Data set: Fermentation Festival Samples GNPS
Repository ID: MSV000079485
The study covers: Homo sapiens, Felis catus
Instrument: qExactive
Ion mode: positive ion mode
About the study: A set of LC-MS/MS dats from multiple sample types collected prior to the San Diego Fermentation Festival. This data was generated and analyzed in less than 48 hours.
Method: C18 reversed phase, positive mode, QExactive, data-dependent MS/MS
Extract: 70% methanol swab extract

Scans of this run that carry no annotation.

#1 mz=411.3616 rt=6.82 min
107.0859	30
109.1016	37
121.1011	46
133.1013	36
135.1168	35
147.1165	29
157.1014	33
159.1167	46
393.3519	100
411.3677	68

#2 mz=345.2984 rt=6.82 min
109.1015	100
111.1173	19
123.1170	61
124.8835	12
155.0962	13
155.1090	14
229.2289	14
271.2624	16
327.2892	79

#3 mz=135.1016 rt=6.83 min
105.0701	12
107.0494	39
107.0857	100
127.0912	9

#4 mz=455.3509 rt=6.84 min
109.1017	8
121.1012	4
123.1169	12
133.1006	6
135.1166	7
159.1165	4
173.1314	4
419.3312	12
437.3406	100
455.3535	75

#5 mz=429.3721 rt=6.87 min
109.1013	27
147.1165	19
159.1166	28
175.1115	22
253.1947	22
271.2051	19
295.2412	19
393.3511	84
411.3617	100
429.3727	45

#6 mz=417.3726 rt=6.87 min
109.1013	16
133.1009	12
145.1009	13
159.1166	31
173.1322	15
187.1479	12
201.1636	13
213.1633	14
381.3514	60
399.3617	100

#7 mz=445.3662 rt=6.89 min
109.1014	36
121.1011	37
133.1012	36
135.1168	49
149.1322	42
381.3521	46
385.3472	35
409.3472	69
427.3565	100
445.3713	59

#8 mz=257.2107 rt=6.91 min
103.0756	17
109.1014	42
117.0911	8
123.1169	12
131.1065	3
163.1480	1
165.1634	4
183.1740	22
201.1846	30
257.2106	100

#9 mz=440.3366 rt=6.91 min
107.0857	11
109.1014	13
121.1012	18
135.1167	14
145.0858	100
149.1325	9
173.1321	9
261.2208	20
335.2574	34
405.2993	22

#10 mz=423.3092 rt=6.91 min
107.0857	19
109.1013	23
121.1011	24
135.1166	25
145.0858	100
149.1323	17
180.9894	19
261.2207	59
313.2045	17
335.2572	18

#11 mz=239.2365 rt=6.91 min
105.0338	9
109.1014	100
111.1172	3
119.0855	2
123.1169	34
137.1324	8
163.0754	7
165.1637	2

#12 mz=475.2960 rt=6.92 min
251.0463	46
307.1089	100
363.1714	90

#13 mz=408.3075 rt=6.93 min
122.0578	7
123.0652	5
136.0734	9
150.0889	22
164.1047	29
178.1200	25
192.1354	9
206.1515	25
250.1771	100
266.1724	30

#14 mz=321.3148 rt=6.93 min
107.0857	23
109.1014	69
111.1170	51
121.1013	54
123.1170	38
135.1167	50
149.1324	34
163.1478	23
303.3044	67
321.3149	100

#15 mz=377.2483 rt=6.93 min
295.1934	16
313.2044	100
331.2150	50

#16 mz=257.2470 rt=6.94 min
101.0600	13
103.0757	100
109.1015	90
117.0912	37
123.1171	16
135.1165	26
149.1327	13
183.1741	28
201.1848	36
257.2469	34

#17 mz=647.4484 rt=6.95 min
180.9894	23
184.0732	78
195.0993	57
207.0986	35
221.1145	75
250.1171	57
319.2242	19
349.1981	19
629.4363	23
647.4468	100

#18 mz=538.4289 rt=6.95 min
215.8430	2
283.2614	19
301.0581	3
441.2160	24
497.2780	100
497.3584	7

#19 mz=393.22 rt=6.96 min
149.0232	12
150.0267	11
151.0283	6
307.1351	11
309.1506	27
311.1662	16
327.1612	28
329.1768	100
347.1874	55
365.1965	4

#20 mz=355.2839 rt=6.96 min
109.1014	100
111.1171	31
123.1169	44
137.1323	24
151.1479	6
193.1949	7
211.2055	43
285.0096	5
308.9004	8
355.2837	87

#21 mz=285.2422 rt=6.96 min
103.0757	8
109.1015	30
111.1171	8
117.0911	5
123.1170	14
137.1324	7
151.1478	2
211.2053	14
229.2159	20
285.2420	100

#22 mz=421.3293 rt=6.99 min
109.1014	33
121.1012	38
135.1168	78
149.1324	26
163.1481	33
199.1485	33
235.1686	42
245.1534	27
275.2728	100
375.3245	58

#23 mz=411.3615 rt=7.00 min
109.1015	43
133.1014	33
135.1163	37
137.1324	48
147.1166	36
159.1165	43
161.1320	40
253.1951	36
393.3527	100
411.3622	85

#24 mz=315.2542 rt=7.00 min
105.0338	18
124.9997	9
149.0596	84
184.0732	100
185.0775	2
236.2368	70
264.2688	5

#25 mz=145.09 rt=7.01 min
103.9559	16
121.9663	100
122.0196	2

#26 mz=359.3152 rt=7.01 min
109.1014	100
111.1169	34
123.1169	45
125.1324	3
137.1329	15
151.1483	8
249.2567	4
267.2679	5
285.2776	20
341.3048	100

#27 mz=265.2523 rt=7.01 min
107.0858	24
109.1014	46
111.1171	29
121.1012	49
123.1169	25
135.1167	62
149.1323	43
163.1479	25
247.2416	69
265.2522	100

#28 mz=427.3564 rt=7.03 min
107.0857	59
109.1014	92
121.1012	71
123.1170	60
135.1167	76
147.1168	59
191.1792	100
203.1792	60
217.1948	59
409.3470	79

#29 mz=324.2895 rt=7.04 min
109.1014	40
121.1012	56
135.1168	86
139.1116	38
149.1323	73
153.1272	34
163.1479	56
177.1636	41
247.2415	100
265.2521	47

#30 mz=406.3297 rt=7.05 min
146.8690	2
283.2635	3
324.2794	3
342.2190	3
360.3234	100
360.3678	4
406.3304	16

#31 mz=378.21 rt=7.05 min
237.0569	3
255.0672	3
257.0830	5
331.1343	2
333.1506	14
335.1662	80
337.1818	93
353.1768	13
355.1924	100

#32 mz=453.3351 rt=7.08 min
107.0860	6
109.1015	16
119.0854	6
121.1014	15
133.1010	6
135.1169	5
203.1796	8
309.1524	5
435.3246	100
453.3351	96

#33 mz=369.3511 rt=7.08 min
109.1014	52
123.1168	25
135.1167	64
147.1167	90
149.1324	31
161.1323	77
175.1480	39
215.1789	24
259.2416	24
369.3510	100

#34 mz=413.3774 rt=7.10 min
133.1011	17
147.1167	18
159.1166	43
161.1323	21
173.1323	23
201.1635	17
213.1635	24
255.2102	20
395.3673	100
413.3780	30

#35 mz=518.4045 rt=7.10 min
107.0857	6
109.1014	7
125.0960	37
153.0907	6
171.1013	20
189.1120	54
227.1274	92
245.1379	69
313.2731	100
483.3671	25

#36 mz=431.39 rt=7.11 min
109.1014	15
133.1011	14
147.1166	14
159.1167	35
173.1324	17
187.1479	13
201.1635	15
213.1634	15
395.3668	53
413.3773	100

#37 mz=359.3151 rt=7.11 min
103.0756	10
109.1014	100
111.1170	37
123.1169	46
125.1325	7
137.1323	19
151.1479	8
267.2682	7
285.2787	24
341.3045	99

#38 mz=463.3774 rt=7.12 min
107.0859	86
109.1015	91
121.1014	86
133.1012	77
135.1167	72
147.1166	85
149.1323	80
191.1063	90
427.3569	100
445.3674	81

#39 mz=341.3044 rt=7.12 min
103.0756	4
109.1014	31
111.1169	5
123.1169	23
135.1173	5
137.1320	6
285.2788	17
307.6769	5
323.1870	4
341.3054	100

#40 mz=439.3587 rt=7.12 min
109.1014	51
119.0857	44
121.1012	52
123.1170	32
147.1165	26
159.1167	27
173.1326	39
191.1792	30
421.3459	41
439.3581	100

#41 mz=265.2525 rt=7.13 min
107.0861	12
109.1014	47
111.1170	12
121.1012	40
135.1166	43
149.1322	37
163.1483	13
177.1639	10
247.2419	55
265.2524	100

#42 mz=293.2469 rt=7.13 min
109.1014	100
121.1012	23
123.1169	70
135.1166	17
137.1323	22
161.1320	16
173.1326	15
243.2104	22
261.2203	21
293.2472	19

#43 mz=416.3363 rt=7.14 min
109.1017	20
117.0547	31
121.1018	14
125.0597	7
135.1167	9
145.0858	100
311.2575	49
339.2888	8
381.2998	62
398.3769	25

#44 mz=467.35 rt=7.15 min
109.1014	43
121.1013	21
151.1116	42
175.1479	82
187.1479	100
189.1635	26
201.1637	72
269.2260	65
313.2728	21
467.3457	58

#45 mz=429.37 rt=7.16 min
109.1013	40
135.1164	27
145.1009	26
149.1328	26
157.1010	25
159.1166	41
253.1948	31
393.3507	100
411.3619	89
429.3748	77

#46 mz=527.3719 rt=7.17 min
109.1014	36
123.1169	26
151.1116	65
175.1480	72
187.1480	100
189.1633	25
201.1634	61
215.1790	18
269.2260	63
407.3308	20

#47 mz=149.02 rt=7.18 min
105.0338	30
107.0859	1
121.0285	15
121.1016	1
131.0491	3
149.0232	100

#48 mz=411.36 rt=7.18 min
109.1015	41
121.1012	27
133.1012	27
145.1012	33
147.1168	29
157.1010	47
159.1168	51
161.1321	30
393.3513	100
411.3641	97

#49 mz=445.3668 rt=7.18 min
107.0859	43
109.1014	57
135.1168	41
145.1010	47
147.1165	39
269.1896	56
287.2002	64
409.3464	100
427.3569	98
445.3688	44

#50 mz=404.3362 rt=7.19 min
109.1017	11
111.1169	6
145.0858	100
159.1017	9
173.1168	11
271.2260	7
285.2425	9
299.2577	81
341.3126	5
369.2987	57

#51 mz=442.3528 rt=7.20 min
109.1015	12
121.1014	9
123.1170	8
133.1011	6
145.0858	100
161.1322	6
263.2365	9
337.2730	45
407.3145	33
424.3263	5

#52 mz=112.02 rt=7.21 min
100.9572	100
104.9518	26

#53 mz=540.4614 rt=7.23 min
108.0800	6
110.0965	9
121.0649	6
126.0915	24
138.0913	100
139.0754	18
156.1017	75
174.1123	22
522.4512	68
540.4642	46

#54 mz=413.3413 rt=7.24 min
107.0858	22
109.1014	18
121.1013	30
123.1169	11
135.1168	88
149.1324	25
163.1479	44
177.1636	27
191.1788	12
275.2730	100

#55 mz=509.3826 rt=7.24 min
107.0859	30
109.1014	8
121.1015	10
123.1174	7
125.0958	73
135.1167	10
171.1014	8
189.1120	31
337.2035	7
509.3845	100

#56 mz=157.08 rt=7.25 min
111.1169	2
115.9642	100
121.1011	3
133.9747	19
139.0753	2
139.1117	7
157.0835	45

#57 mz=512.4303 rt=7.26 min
126.0912	21
138.0912	100
139.0752	18
156.1018	76
174.1122	25
175.1478	16
203.1791	12
204.1831	15
494.4200	57
512.4317	41

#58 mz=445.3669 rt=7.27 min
109.1014	45
145.1005	41
147.1166	38
269.1895	46
287.2001	40
381.3519	60
391.3375	48
409.3469	98
427.3558	100
445.3675	46

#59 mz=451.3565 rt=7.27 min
109.1014	36
121.1013	30
137.1325	30
187.1479	84
189.1636	27
201.1636	100
203.1791	46
215.1793	28
241.1946	29
391.3353	58

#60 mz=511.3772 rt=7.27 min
109.1014	36
119.0856	37
133.1011	41
147.1167	43
161.1322	36
175.1479	87
187.1479	64
189.1635	54
201.1636	66
203.1792	100
